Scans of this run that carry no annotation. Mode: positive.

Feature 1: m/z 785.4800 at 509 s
<peaks>
117.0599:14
175.1503:17
183.1001:15
184.0749:100
419.2449:20
427.2703:16
449.2527:15
472.3461:20
602.0269:15
727.4533:25
728.4573:14
783.5500:17
</peaks>

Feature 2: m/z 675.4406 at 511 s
<peaks>
95.0848:14
99.0458:12
103.0148:9
103.0391:65
105.0714:9
133.0893:22
135.0851:9
147.0656:19
147.0835:24
149.0988:10
163.0754:15
163.1011:12
165.0949:34
169.0215:9
175.1044:17
176.0997:13
177.1139:18
193.1243:10
207.1220:12
217.1072:10
235.1173:23
247.2080:100
248.2094:13
261.2158:10
264.2704:9
281.1014:10
291.2363:46
292.2336:11
323.1618:9
344.1804:9
375.2532:9
488.1694:9
517.3930:9
672.3589:9
</peaks>

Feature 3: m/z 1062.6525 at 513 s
<peaks>
104.1067:3
155.0739:4
156.0769:1
524.3646:2
546.3536:2
619.2698:1
639.4887:1
640.4099:2
709.5115:1
749.2556:1
1034.6661:1
1062.6390:100
</peaks>

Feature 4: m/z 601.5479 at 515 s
<peaks>
95.0874:4
97.1022:5
109.1023:6
111.0818:5
111.1180:5
121.1024:9
123.1182:5
125.0975:7
129.0930:4
135.1186:16
139.1135:15
143.1076:5
149.1340:19
153.1283:15
157.1227:6
163.1492:17
165.1654:4
167.1443:15
171.1400:6
177.1656:17
181.1601:16
185.1552:7
191.1806:12
195.1754:14
199.1707:10
205.1962:6
209.1925:12
213.1860:10
223.2072:5
227.2013:7
247.2435:73
248.2466:15
265.2533:100
266.2567:20
283.2637:62
284.2674:13
</peaks>

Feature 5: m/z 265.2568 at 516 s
<peaks>
77.0397:8
79.0505:8
81.0683:8
82.0759:5
83.0484:7
91.0557:35
93.0710:78
94.0722:7
95.0850:45
96.0903:11
97.0667:41
97.1025:20
105.0619:6
107.0867:100
109.1040:58
111.0816:25
111.1174:15
113.0959:9
121.1022:79
122.1057:10
123.1181:18
125.0959:8
135.1185:99
136.1200:8
137.1358:9
139.1124:7
149.1328:28
150.1375:6
163.1494:22
177.1644:25
179.1771:6
181.1577:9
182.1628:7
191.1801:5
247.2418:37
248.2487:8
</peaks>

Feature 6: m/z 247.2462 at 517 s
<peaks>
79.0550:9
79.8785:5
91.0545:48
92.0527:6
93.0712:66
94.0691:8
95.0873:42
98.1059:5
103.0521:5
105.0736:14
107.0859:100
108.0911:12
109.1029:29
110.1185:6
119.0622:7
119.0851:19
121.1028:84
122.1071:8
133.1026:7
135.1160:46
136.1215:5
137.1307:5
149.1315:39
150.1348:8
163.1503:23
165.1363:5
177.1687:16
191.1806:10
205.1986:8
247.2442:6
</peaks>

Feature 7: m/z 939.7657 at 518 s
<peaks>
339.2213:12
340.2229:2
357.2315:45
358.2352:9
359.2379:1
375.2422:16
376.2449:3
639.4866:100
640.4897:38
641.4922:8
642.4934:1
</peaks>

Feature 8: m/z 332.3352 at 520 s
<peaks>
91.0554:46
92.0582:8
103.0572:2
105.0424:2
112.1149:2
119.0848:5
138.0578:2
240.2208:2
240.2698:100
241.2737:18
332.3304:31
</peaks>

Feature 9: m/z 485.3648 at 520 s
<peaks>
81.0690:3
109.1025:7
121.1003:4
165.0968:6
175.1511:3
184.1713:4
187.0338:5
187.1489:3
189.1618:4
201.1623:4
215.1443:3
223.1535:4
293.1491:3
303.1824:3
319.2738:3
321.2346:4
321.2799:21
322.2789:5
339.2181:4
355.1917:4
357.2390:3
423.3159:3
482.3340:4
483.3367:4
485.3595:100
</peaks>

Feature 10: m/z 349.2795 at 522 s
<peaks>
95.0913:1
107.0844:2
109.0666:6
123.0824:14
135.0820:4
136.0869:1
179.1442:100
180.1480:13
193.1632:2
289.1697:1
289.2536:2
293.2124:2
349.2762:12
</peaks>

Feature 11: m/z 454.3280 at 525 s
<peaks>
109.1026:8
121.0665:5
137.0616:100
138.0604:7
151.0770:11
155.0720:9
165.0920:7
165.1318:6
177.0921:41
177.1270:6
178.0926:6
179.1089:8
180.1586:6
189.0891:7
195.0661:6
197.1340:7
203.1104:7
207.1061:21
208.1048:5
217.1259:5
218.9945:5
227.0207:9
229.0419:10
231.0192:6
243.0183:6
247.0518:12
253.2004:13
277.1959:7
289.2050:7
293.1832:6
321.2787:24
339.2224:8
387.2331:7
415.3140:6
417.3306:7
418.3401:13
</peaks>

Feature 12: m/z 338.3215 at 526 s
<peaks>
254.2762:2
268.3017:100
269.3015:24
270.3094:3
310.3165:2
311.3360:2
317.1780:1
</peaks>

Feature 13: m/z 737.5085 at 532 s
<peaks>
165.0923:5
183.0391:7
187.0358:5
195.1101:3
308.0945:3
313.2718:4
314.2813:3
315.1567:3
321.2594:5
322.2749:3
338.3004:3
353.1830:3
363.2873:4
437.2032:5
441.2667:12
485.3574:3
486.3649:3
734.5340:3
735.4296:3
737.5021:100
</peaks>

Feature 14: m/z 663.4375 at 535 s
<peaks>
130.0858:1
137.0599:1
140.9827:1
165.0879:1
223.1351:1
373.2597:1
494.5018:1
605.4295:4
606.4263:2
622.0258:2
660.3925:1
661.4341:1
663.4277:100
</peaks>

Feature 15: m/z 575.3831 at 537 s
<peaks>
95.0867:1
130.0891:1
190.0997:1
326.2074:1
353.2322:1
411.3275:1
517.3135:1
517.3700:17
518.3795:2
541.3793:1
575.3756:100
</peaks>

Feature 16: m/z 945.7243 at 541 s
<peaks>
321.2380:2
321.2790:3
322.2857:1
483.3452:3
484.2542:2
484.3514:100
485.2613:1
485.3586:78
486.3607:12
487.3690:1
</peaks>

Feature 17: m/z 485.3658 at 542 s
<peaks>
180.0989:1
187.0714:1
227.1040:1
321.1833:1
321.2779:53
322.2789:13
323.2815:2
355.2259:1
483.3595:1
485.3597:100
</peaks>

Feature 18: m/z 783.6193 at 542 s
<peaks>
321.2448:1
321.2768:4
322.2817:1
483.3456:3
484.3519:44
485.3594:100
486.3622:32
487.3657:5
</peaks>

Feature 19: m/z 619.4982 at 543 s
<peaks>
321.2403:100
322.2435:20
323.2464:2
540.0062:2
</peaks>

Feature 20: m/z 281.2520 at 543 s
<peaks>
77.0395:8
79.0568:9
81.0703:49
82.0748:14
83.0520:8
91.0560:73
93.0709:45
95.0861:98
96.0887:12
97.0665:9
97.1034:18
105.0715:77
106.0728:8
107.0864:100
108.0897:13
109.0644:9
109.1023:89
119.0868:57
121.1017:37
122.1071:11
123.0808:18
123.1186:63
133.1028:57
134.1052:14
135.1174:15
137.1321:12
147.1186:24
149.1352:13
151.1110:9
151.1473:10
161.1339:25
169.1613:11
175.1517:8
183.1761:9
221.2304:8
246.2324:9
</peaks>

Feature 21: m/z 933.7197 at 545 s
<peaks>
337.2058:5
338.2094:1
355.2161:27
356.2201:6
373.2261:12
374.2313:2
635.4554:100
636.4590:39
637.4611:8
</peaks>

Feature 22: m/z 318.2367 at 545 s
<peaks>
79.0493:20
91.0555:21
95.0877:34
97.1023:33
107.0878:25
109.1017:100
123.1192:37
137.0958:21
141.1275:58
147.1199:23
161.1348:26
165.0943:44
169.0552:17
169.1587:23
181.0938:31
187.0647:29
189.0403:18
189.0761:19
205.0789:29
207.0913:41
215.0961:46
217.1161:76
219.1277:56
231.0956:18
231.1270:20
235.1229:19
235.2502:21
237.1367:29
245.1425:24
245.2288:23
247.0874:27
249.1384:20
253.2493:21
261.1115:21
263.1519:20
291.1899:22
</peaks>

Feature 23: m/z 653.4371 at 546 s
<peaks>
185.0123:3
187.0280:3
189.0080:8
191.0210:4
203.0222:8
205.0181:4
215.0595:24
217.0523:8
243.0549:3
257.0691:3
271.0844:19
273.0816:7
284.0943:7
285.0951:5
286.0910:4
289.0963:13
291.0889:4
297.0995:5
298.1086:4
299.1183:10
301.1051:3
350.1523:3
351.1602:5
353.1773:13
354.1791:4
355.1796:9
370.1903:6
371.1885:100
372.1921:24
373.1890:53
374.1923:13
375.1838:16
391.2000:10
393.1938:5
651.4274:6
653.4285:10
</peaks>

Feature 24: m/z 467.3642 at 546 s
<peaks>
95.0846:3
98.9908:2
107.0852:3
109.1037:5
123.1163:4
135.0782:3
137.0944:11
139.1006:2
141.1277:6
147.1174:3
151.1117:3
151.1426:3
152.0787:2
165.0922:89
166.0962:55
167.0996:10
205.1270:3
206.1271:4
235.2424:4
245.2231:4
299.2548:5
305.2444:3
321.2443:3
337.2073:19
338.2173:3
355.1226:3
355.1555:4
355.2150:100
356.2222:18
357.2084:6
359.2063:5
373.2262:43
374.2313:10
378.2324:3
391.2377:2
428.3683:4
</peaks>

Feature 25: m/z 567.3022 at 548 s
<peaks>
84.0702:2
84.0818:2
165.0551:2
165.0948:4
177.0523:3
209.0815:3
231.0988:3
267.1270:3
355.2202:3
392.2043:2
397.1704:2
508.2813:3
509.2899:3
552.2293:2
565.3707:5
567.2961:100
</peaks>

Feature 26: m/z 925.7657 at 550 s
<peaks>
165.0926:100
166.0955:10
167.0986:1
179.1082:1
205.1232:1
275.2723:2
293.2846:2
427.3563:5
428.3575:1
445.3669:16
446.3728:5
484.3482:2
485.3553:2
</peaks>

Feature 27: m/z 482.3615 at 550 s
<peaks>
145.0986:3
147.1152:2
149.0992:2
165.0487:3
165.0927:95
166.0972:11
174.1432:3
179.1147:3
183.1077:2
186.0676:9
187.0363:2
203.1102:2
204.0985:3
205.1092:2
215.0867:2
227.1072:2
227.1603:2
239.0598:3
242.1617:5
245.0855:2
251.1655:4
257.0738:2
258.0654:2
273.0775:2
291.2313:2
317.2112:2
321.2777:100
322.2498:2
322.2818:20
333.2427:2
334.2109:2
335.2246:2
337.2448:3
339.2216:4
347.2019:2
351.2124:2
</peaks>

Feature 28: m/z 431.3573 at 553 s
<peaks>
95.0864:4
123.0801:6
133.1020:3
135.0806:3
137.1334:2
145.1057:4
147.1148:2
149.0967:3
149.1327:4
151.0773:100
152.0779:10
153.8582:4
159.0777:3
161.0995:3
165.0896:6
170.9962:3
171.1195:2
173.1047:3
177.0928:29
178.0952:9
185.0987:3
189.0064:2
189.0904:9
190.1031:2
191.1089:10
199.1489:2
203.1097:17
203.1470:2
204.1113:6
207.0964:2
213.1396:3
217.1222:8
231.1341:2
270.0778:2
275.0732:2
411.2985:2
</peaks>

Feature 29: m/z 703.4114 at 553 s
<peaks>
137.0959:23
149.1323:17
184.0787:48
209.0837:16
243.1263:15
269.1776:17
297.1732:17
309.1903:15
343.2318:24
382.2710:16
402.3046:17
407.2498:20
407.2955:22
453.2155:59
454.2092:21
491.2617:100
492.2515:42
541.3437:16
</peaks>

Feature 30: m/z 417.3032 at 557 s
<peaks>
119.0851:4
133.1020:5
135.1171:6
137.0625:26
137.1019:7
139.1491:4
149.0955:6
149.1361:3
151.0784:6
163.1123:3
164.0853:4
165.0929:100
166.0964:13
175.1481:6
177.0905:8
189.0975:4
189.1584:4
191.1037:5
193.1218:3
195.1388:5
203.0204:4
203.1115:7
205.1242:9
215.1833:5
229.1636:4
237.1210:5
257.0685:3
355.1371:4
373.2350:3
417.2971:5
</peaks>

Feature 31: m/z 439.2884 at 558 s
<peaks>
98.9870:5
123.1171:5
137.0639:5
147.1205:6
149.0905:4
149.1336:5
155.0067:6
159.1198:5
165.0659:6
165.0911:100
166.0845:5
166.1018:8
173.1286:5
186.0846:5
189.0024:6
197.0181:5
199.1471:5
217.1292:5
255.2173:4
275.1964:30
276.1982:6
281.1792:6
299.1911:5
311.1477:5
317.1960:7
340.3294:5
383.2973:5
420.3200:5
</peaks>

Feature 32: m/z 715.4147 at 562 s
<peaks>
145.1040:5
165.0880:4
184.0716:5
185.0457:5
208.1405:4
247.1307:12
248.1336:4
271.1439:5
298.0275:4
303.1524:4
307.2325:5
337.1111:5
465.2094:26
466.2115:9
469.2876:8
491.2654:100
492.2661:28
535.9171:5
553.3038:4
712.4155:6
713.4377:4
</peaks>

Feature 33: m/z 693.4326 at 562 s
<peaks>
95.0868:4
105.0696:11
107.0877:9
109.1027:7
120.0888:4
121.1016:11
133.1048:8
145.1046:7
147.1179:26
148.1229:6
149.0993:5
161.1319:6
169.1036:5
171.1159:15
189.1286:12
207.1424:16
208.1456:9
215.1793:13
233.1902:11
234.1987:6
281.1747:34
282.1769:8
295.0922:5
307.1799:7
307.2267:100
308.2296:32
335.2577:10
413.1793:6
513.2985:5
513.3579:59
514.3630:20
520.3004:6
524.5112:6
602.0239:5
623.0461:4
691.4110:18
</peaks>

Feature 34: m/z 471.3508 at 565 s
<peaks>
107.0888:3
109.1003:2
132.9344:2
137.0622:3
143.0811:2
149.1322:2
151.0826:2
173.0643:3
188.0728:2
213.0877:2
214.0921:2
303.2282:2
321.2318:2
321.2792:14
469.2838:2
469.3319:2
471.3451:100
</peaks>

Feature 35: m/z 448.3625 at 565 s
<peaks>
121.0647:1
135.0818:4
137.1397:2
149.0968:2
150.0710:1
150.1002:1
151.0768:12
152.0834:9
153.0570:1
163.0726:1
163.1136:4
164.0846:22
165.0885:8
173.0946:2
175.0729:2
176.0879:2
189.0918:12
190.0925:2
191.1084:100
192.1115:17
193.1140:2
203.1063:4
205.1254:2
217.1348:1
218.1285:1
279.2729:1
412.3329:1
413.3398:1
429.3344:1
430.3426:5
431.3490:2
</peaks>

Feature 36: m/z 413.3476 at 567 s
<peaks>
95.0826:3
121.1034:4
123.0819:6
123.1165:3
135.0805:6
149.0968:7
151.0776:100
152.0790:8
155.0875:3
159.0800:8
161.1012:6
162.0692:3
163.0727:5
163.1129:3
165.0924:7
171.1193:6
173.0960:3
175.0776:5
175.1160:5
176.0788:4
177.0923:78
177.1260:4
178.0937:13
188.0780:4
189.0911:15
189.1373:3
190.1016:3
191.1085:72
192.1124:10
202.0988:10
203.1054:14
205.1247:31
206.1278:7
217.1224:23
219.1341:5
231.1356:5
</peaks>

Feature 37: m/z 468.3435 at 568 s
<peaks>
109.1039:9
123.1172:4
135.0806:5
151.0760:100
152.0796:9
165.0897:7
169.0269:5
173.0982:5
175.1181:4
177.0910:13
177.1650:4
178.0953:4
190.1679:4
191.1082:39
192.1108:5
193.1221:4
197.0617:4
203.1062:6
205.1228:11
213.0849:15
214.0931:5
217.1182:9
219.1396:4
221.1142:10
225.0476:5
231.1345:4
243.0580:12
257.0314:4
321.2761:39
322.2774:5
353.2376:4
376.1163:4
389.0862:4
413.3442:7
417.2254:6
451.2048:4
</peaks>

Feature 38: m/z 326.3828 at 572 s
<peaks>
93.0679:12
95.0623:10
113.0249:10
149.0594:9
184.2061:19
186.2234:100
187.2290:32
256.8879:10
263.8983:13
</peaks>

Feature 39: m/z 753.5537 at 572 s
<peaks>
165.0898:7
165.1352:2
166.0804:3
168.1030:2
177.0293:3
184.0704:3
191.1112:3
288.0628:2
293.1824:5
301.2231:3
328.1534:4
329.1582:4
330.1760:3
357.2775:3
377.2721:3
425.3421:8
426.3530:3
590.4172:3
592.4351:100
593.4386:38
594.4473:5
608.4224:10
609.4217:4
610.4451:21
611.4497:13
626.4390:3
639.4072:3
717.5176:7
733.4971:2
734.5086:4
</peaks>

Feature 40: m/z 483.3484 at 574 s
<peaks>
97.1059:4
133.1017:6
145.1015:4
165.0986:5
170.9944:4
179.0708:6
179.1026:4
180.0273:4
187.0391:8
239.1875:4
319.2621:51
320.2669:5
321.2647:6
439.3212:4
481.3684:21
483.3435:100
</peaks>

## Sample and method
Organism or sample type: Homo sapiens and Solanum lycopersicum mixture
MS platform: maXis
Preparation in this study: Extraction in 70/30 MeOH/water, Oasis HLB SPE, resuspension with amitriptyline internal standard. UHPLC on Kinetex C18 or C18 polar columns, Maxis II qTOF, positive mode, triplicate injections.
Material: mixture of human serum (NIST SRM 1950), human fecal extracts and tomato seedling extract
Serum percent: 0
Extract: 70/30 methanol/water, SPE Oasis HLB
Dataset: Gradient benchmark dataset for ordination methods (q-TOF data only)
